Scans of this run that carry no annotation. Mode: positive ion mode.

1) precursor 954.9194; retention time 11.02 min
> 15 %: 522.708 523.710 524.714 | ≤ 15 %: 145.164 227.001 404.879 431.001 536.577 660.954 667.629

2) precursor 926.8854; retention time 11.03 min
> 15 %: 455.413 493.390 494.671 495.676 | ≤ 15 %: 226.996 448.018 456.431 491.383 508.689 509.690

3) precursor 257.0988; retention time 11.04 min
> 15 %: 257.101 | ≤ 15 %: 157.015 165.164 189.083 190.091 228.075 233.895 239.155 247.903 255.187

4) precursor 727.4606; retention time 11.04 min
> 15 %: 226.951 685.430 727.465 | ≤ 15 %: 252.873 316.240 524.808 592.821 646.439 686.440 723.480

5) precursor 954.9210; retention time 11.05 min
> 15 %: 522.596 523.598 524.607 | ≤ 15 %: 226.951 324.730 362.923 430.909 540.467 606.324 621.831

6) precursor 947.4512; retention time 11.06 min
> 15 %: 947.454 | ≤ 15 %: 200.950 226.951 362.920 430.920 482.365 503.251 711.603 927.494 943.712

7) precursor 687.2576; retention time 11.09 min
> 15 %: 499.189 501.186 548.470 613.224 614.227 615.223 683.436 684.443 685.440 687.258

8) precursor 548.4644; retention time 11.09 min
> 15 %: 481.259 482.266 487.286 546.410 548.463 | ≤ 15 %: 108.078 139.074 248.119 526.286 545.535

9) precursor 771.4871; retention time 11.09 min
> 15 %: 158.967 226.951 362.926 430.914 498.903 634.906 771.489 | ≤ 15 %: 591.507 768.544 769.460

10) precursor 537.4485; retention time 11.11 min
> 15 %: 537.447 | ≤ 15 %: 226.950 265.963 284.292 300.977 336.928 534.421 535.256 535.325 535.423

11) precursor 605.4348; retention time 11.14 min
> 15 %: 537.447 538.450 603.459 | ≤ 15 %: 173.080 401.933 539.450 573.846 602.469 603.404 605.428

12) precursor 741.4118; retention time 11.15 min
> 15 %: 158.965 226.950 737.484 | ≤ 15 %: 227.959 259.309 265.960 430.914 537.432 671.409 739.445

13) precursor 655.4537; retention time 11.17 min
> 15 %: 584.456 653.499 655.454 | ≤ 15 %: 181.065 213.183 323.229 585.464 652.511 653.407 653.576

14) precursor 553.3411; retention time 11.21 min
> 15 %: 441.216 497.279 498.279 551.355 | ≤ 15 %: 490.228 499.289 550.627 551.256 551.624 553.347

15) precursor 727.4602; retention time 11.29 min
> 15 %: 159.043 227.058 311.018 363.102 666.783 685.776 686.766 723.813 725.745 725.861

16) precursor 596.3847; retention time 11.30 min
> 15 %: 227.059 255.168 295.082 301.365 412.445 415.470 431.126 525.540 593.754 594.752

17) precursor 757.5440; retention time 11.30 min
> 15 %: 308.971 352.980 402.131 473.880 494.798 495.814 557.642 658.778 668.167 755.820

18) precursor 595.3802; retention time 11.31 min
> 15 %: 155.160 159.041 184.977 185.207 431.123 505.524 510.515 525.540 526.542 592.673

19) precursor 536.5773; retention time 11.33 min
> 15 %: 227.063 266.091 402.129 469.554 492.787 533.618 533.669 533.807 534.827 536.581

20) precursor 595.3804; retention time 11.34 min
> 15 %: 159.044 178.140 227.059 457.072 457.542 492.786 525.541 592.679 593.694 593.790

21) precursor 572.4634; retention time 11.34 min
> 15 %: 159.041 188.192 295.320 405.316 493.677 533.603 538.567 569.586 569.651 570.592

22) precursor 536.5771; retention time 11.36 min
> 15 %: 130.055 253.004 266.092 266.754 455.552 469.562 472.019 490.037 532.201 534.829

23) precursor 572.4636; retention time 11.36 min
> 15 %: 113.145 157.153 217.167 227.060 285.354 361.113 391.295 569.590 570.595 570.882

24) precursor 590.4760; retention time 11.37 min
> 15 %: 306.351 525.544 | ≤ 15 %: 88.021 173.160 185.078 252.997 307.356 363.106 363.345 526.550

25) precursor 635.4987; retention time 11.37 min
> 15 %: 159.040 227.060 363.099 364.095 431.120 569.594 588.662 594.771 633.789 633.869

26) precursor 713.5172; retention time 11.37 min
> 15 %: 91.023 271.215 363.102 374.452 427.169 509.202 515.601 518.820 619.188 711.773

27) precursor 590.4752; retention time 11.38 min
> 15 %: 306.349 525.539 | ≤ 15 %: 307.353 389.035 455.535 587.577 587.707 587.831 588.832 588.886

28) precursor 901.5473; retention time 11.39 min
> 15 %: 227.060 363.094 455.532 531.491 591.539 606.571 851.906 883.960 884.966 885.977

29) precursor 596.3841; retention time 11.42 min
> 15 %: 123.148 159.038 227.060 363.102 431.116 525.539 526.540 593.687 593.760 594.772

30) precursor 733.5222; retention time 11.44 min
> 15 %: 159.040 227.060 363.100 431.121 474.499 518.992 699.335 729.826 729.936 731.762

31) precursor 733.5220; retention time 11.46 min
> 15 %: 159.038 227.059 266.088 303.376 304.271 419.134 431.121 593.122 689.713 731.769

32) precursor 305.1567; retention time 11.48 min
> 15 %: 172.188 275.222 303.248 303.341

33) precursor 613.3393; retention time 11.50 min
> 15 %: 221.191 253.000 267.126 281.184 355.242 371.279 578.403 610.482 610.765 611.480

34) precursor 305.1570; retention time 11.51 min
> 15 %: 130.050 149.101 169.094 239.272 275.765 286.267 303.258 303.279 303.292 303.332

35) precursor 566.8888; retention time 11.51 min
> 15 %: 159.041 227.062 229.061 266.091 295.078 363.106 431.119 520.795 564.745 566.894

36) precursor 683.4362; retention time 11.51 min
> 15 %: 150.192 227.055 269.235 361.064 533.134 562.898 604.774 613.645 681.329 681.763

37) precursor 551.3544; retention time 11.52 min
> 15 %: 95.131 188.154 222.029 481.490 483.967 508.784 519.765 534.782 535.830 548.854

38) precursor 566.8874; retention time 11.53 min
> 15 %: 227.060 295.082 363.101 431.120 497.517 | ≤ 15 %: 432.128 499.140 563.757 564.770 564.930

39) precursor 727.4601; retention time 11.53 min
> 15 %: 133.125 188.162 251.010 296.266 489.004 591.787 657.695 658.685 724.869 725.856

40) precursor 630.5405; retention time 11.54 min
> 15 %: 157.062 159.040 163.193 171.143 227.061 363.103 431.121 499.143 628.064 628.774

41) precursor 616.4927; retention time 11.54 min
> 15 %: 150.148 175.114 185.200 199.090 303.162 357.235 359.270 505.728 613.634 614.642

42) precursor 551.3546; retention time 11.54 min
> 15 %: 171.151 259.268 465.464 481.497 482.500 520.819 548.696 549.126 549.602 549.687

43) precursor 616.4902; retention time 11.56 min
> 15 %: 173.160 227.060 244.066 266.085 613.480 613.639 614.638 614.717 614.803 | ≤ 15 %: 575.771

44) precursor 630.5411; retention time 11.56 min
> 15 %: 159.042 227.060 363.106 431.122 562.749 563.785 564.754 583.801 627.757 628.751

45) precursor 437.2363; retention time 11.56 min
> 15 %: 135.073 159.048 233.126 243.243 288.857 315.253 321.014 367.078 369.401 434.862

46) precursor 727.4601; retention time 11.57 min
> 15 %: 156.172 227.064 321.011 479.585 591.791 595.801 657.671 685.767 724.765 724.867

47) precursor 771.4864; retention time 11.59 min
> 15 %: 130.052 137.168 159.041 227.059 296.225 363.100 431.121 499.144 567.158 580.563

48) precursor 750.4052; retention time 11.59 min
> 15 %: 709.723 710.727 711.729 712.726 748.215 | ≤ 15 %: 227.060 266.099 653.630 747.204 747.854

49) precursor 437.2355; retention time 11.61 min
> 15 %: 127.171 301.106 321.041 322.013 329.290 333.697 339.347 372.348 435.426 435.503

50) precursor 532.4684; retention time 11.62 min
> 15 %: 91.020 159.040 227.061 228.072 268.099 335.092 437.664 529.573 529.814 530.075

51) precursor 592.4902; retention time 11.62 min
> 15 %: 122.158 140.979 173.172 227.066 523.698 525.538 538.860 589.723 590.716 590.796

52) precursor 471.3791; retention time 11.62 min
> 15 %: 130.052 227.065 266.090 291.336 337.300 425.489 468.501 469.030 469.519 469.552

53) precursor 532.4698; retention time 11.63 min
> 15 %: 159.040 227.060 529.562 530.078 | ≤ 15 %: 363.104 418.421 529.520 530.525 530.573 530.613

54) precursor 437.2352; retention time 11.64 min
> 15 %: 185.970 202.928 253.008 320.997 321.023 406.418 406.916 434.504 435.389 435.428

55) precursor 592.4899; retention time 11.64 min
> 15 %: 173.163 239.170 253.004 321.008 525.542 589.686 589.771 590.698 590.744 590.799

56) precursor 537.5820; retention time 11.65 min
> 15 %: 130.051 266.090 373.690 421.150 472.083 477.501 490.310 534.738 535.527 535.576

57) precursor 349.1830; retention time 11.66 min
> 15 %: 123.145 135.110 151.113 266.024 306.239 346.337 347.210 347.251

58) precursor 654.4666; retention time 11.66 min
> 15 %: 586.621 587.622 | ≤ 15 %: 122.122 296.053 342.320 585.621 588.631 651.652 652.552 652.652

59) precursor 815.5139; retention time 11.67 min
> 15 %: 165.129 173.120 217.165 436.917 535.391 536.405 586.620 783.754 799.891 813.761

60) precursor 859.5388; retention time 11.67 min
> 15 %: 159.001 227.006 295.008 442.395 474.949 494.686 503.355 586.614 857.730 857.829

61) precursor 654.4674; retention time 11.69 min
> 15 %: 586.620 587.621 651.656 | ≤ 15 %: 129.087 135.105 147.023 172.165 573.552 579.516 588.619

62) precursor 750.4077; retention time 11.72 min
> 15 %: 709.723 710.728 711.726 712.726 | ≤ 15 %: 693.682 713.736

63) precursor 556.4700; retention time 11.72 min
> 15 %: 94.107 121.159 181.188 243.252 273.252 287.140 342.166 536.753 553.622 554.874

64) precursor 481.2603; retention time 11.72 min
> 15 %: 159.038 171.096 258.951 271.202 333.360 413.473 435.431 441.514 442.511 479.469

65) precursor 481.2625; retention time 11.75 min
> 15 %: 103.122 122.154 142.021 149.096 195.232 311.961 441.512 465.791 479.468 479.675

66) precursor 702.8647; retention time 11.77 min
> 15 %: 159.040 227.062 266.094 289.237 345.324 363.106 431.126 432.124 499.150 632.852

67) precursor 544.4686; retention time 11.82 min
> 15 %: 544.467 | ≤ 15 %: 106.075 107.010 208.104 261.142 377.067 473.187 481.256 529.378 541.836

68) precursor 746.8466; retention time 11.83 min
> 15 %: 709.377 710.381 711.377 | ≤ 15 %: 693.346

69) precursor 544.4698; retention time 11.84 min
> 15 %: 544.468 | ≤ 15 %: 284.286 289.690 506.352 541.273 541.314 541.547 541.818 542.329 542.447

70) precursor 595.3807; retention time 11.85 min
> 15 %: 226.952 525.292 593.342 595.383 | ≤ 15 %: 139.076 253.885 294.939 320.864 550.285 593.439

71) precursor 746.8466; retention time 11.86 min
> 15 %: 709.378 710.381 711.378 | ≤ 15 %: 693.344 746.842

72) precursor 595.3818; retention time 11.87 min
> 15 %: 149.139 159.004 191.217 197.130 227.007 275.294 525.408 526.408 532.604 593.367

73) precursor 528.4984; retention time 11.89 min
> 15 %: 227.004 497.436 510.601 525.415 525.520 525.729 526.418 526.516 | ≤ 15 %: 159.003 511.726

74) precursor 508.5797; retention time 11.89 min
> 15 %: 236.294 264.333 492.595 493.596 | ≤ 15 %: 227.005 237.297 254.308 475.582 494.594 506.682

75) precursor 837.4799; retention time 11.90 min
> 15 %: 227.004 363.016 431.014 567.029 750.651 | ≤ 15 %: 266.019 499.034 635.028 703.031 751.645

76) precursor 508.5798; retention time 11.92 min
> 15 %: 236.236 492.474 508.578 | ≤ 15 %: 237.240 254.249 264.266 265.271 270.315 474.465 493.482

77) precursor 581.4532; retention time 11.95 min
> 15 %: 226.950 578.472 579.349 579.473 581.453 | ≤ 15 %: 437.231 492.554 536.573 538.592 578.629

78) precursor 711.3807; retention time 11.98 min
> 15 %: 430.908 495.265 551.330 552.333 608.385 644.522 663.454 664.461 708.510 709.517

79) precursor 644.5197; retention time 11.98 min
> 15 %: 576.492 578.479 641.418 644.519 | ≤ 15 %: 226.954 292.173 451.218 577.505 642.356 642.477

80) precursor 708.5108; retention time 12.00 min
> 15 %: 439.204 495.268 496.274 551.331 552.334 663.459 664.460 708.516 | ≤ 15 %: 497.275 607.395

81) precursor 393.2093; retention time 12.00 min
> 15 %: 393.211 | ≤ 15 %: 149.020 226.950 255.934 304.675 322.233 323.220 377.314 390.161 391.203

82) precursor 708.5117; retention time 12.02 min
> 15 %: 439.313 495.390 496.393 551.468 552.468 663.622 664.623 | ≤ 15 %: 607.546 608.547 665.631

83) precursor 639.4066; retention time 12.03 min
> 15 %: 165.062 199.145 227.006 308.362 334.046 492.705 569.466 636.663 637.505 637.870

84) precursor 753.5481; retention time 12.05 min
> 15 %: 94.111 227.061 363.107 419.461 685.772 686.781 709.738 710.743 711.731 712.734

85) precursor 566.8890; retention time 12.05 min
> 15 %: 159.041 227.063 295.088 363.107 431.125 548.771 549.770 564.874 | ≤ 15 %: 520.839 530.615

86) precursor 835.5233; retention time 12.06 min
> 15 %: 173.164 174.169 227.065 567.165 | ≤ 15 %: 159.039 568.166 635.190 685.767 703.201 704.226

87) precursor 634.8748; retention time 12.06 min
> 15 %: 159.042 227.062 295.081 363.104 431.129 499.148 557.753 569.597 631.763 632.620

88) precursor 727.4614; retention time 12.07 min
> 15 %: 685.771 686.774 | ≤ 15 %: 687.777

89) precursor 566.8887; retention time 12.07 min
> 15 %: 159.041 227.063 266.090 363.101 431.127 518.742 530.748 548.766 549.777 566.895

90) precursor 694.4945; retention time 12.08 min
> 15 %: 227.072 495.507 496.506 525.556 551.596 607.686 663.779 664.781 665.790 691.792

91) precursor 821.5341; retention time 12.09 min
> 15 %: 470.159 685.769 686.776 687.772 753.917 754.919 755.924 | ≤ 15 %: 162.208 227.065 530.561

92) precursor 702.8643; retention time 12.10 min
> 15 %: 159.042 227.062 363.106 431.125 439.416 495.508 499.140 551.592 566.759 663.782

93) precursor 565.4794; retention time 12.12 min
> 15 %: 159.040 227.061 295.087 363.103 364.110 431.122 562.699 563.716 | ≤ 15 %: 549.781 562.774

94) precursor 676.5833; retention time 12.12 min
> 15 %: 267.102 351.432 439.415 495.508 551.598 574.758 575.766 658.888 663.773 664.772

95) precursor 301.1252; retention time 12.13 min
> 15 %: 163.076 165.096 177.202 184.978 233.099 237.024 251.765 269.269 272.762 299.364

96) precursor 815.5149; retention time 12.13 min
> 15 %: 136.180 153.193 534.514 535.531 535.611 536.533 617.642 685.773 812.867 813.968

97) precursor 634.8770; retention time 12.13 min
> 15 %: 159.040 227.063 363.105 431.125 432.126 522.741 565.755 566.761 569.590 | ≤ 15 %: 364.103

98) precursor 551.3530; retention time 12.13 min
> 15 %: 176.040 464.743 481.494 483.513 503.480 508.791 509.789 548.847 549.692 549.846

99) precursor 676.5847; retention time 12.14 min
> 15 %: 402.137 470.158 490.661 495.502 532.733 574.759 575.762 659.897 663.778 674.888

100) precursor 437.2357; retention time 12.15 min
> 15 %: 143.095 163.131 217.030 231.202 301.131 301.328 303.158 305.130 435.421 435.493

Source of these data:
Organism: Cyanobacteria
MS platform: maXis
Preparation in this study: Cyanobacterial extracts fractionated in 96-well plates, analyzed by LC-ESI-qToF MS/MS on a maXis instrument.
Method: LC-ESI-qToF MS/MS, maXis
Data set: Cyanobacteria
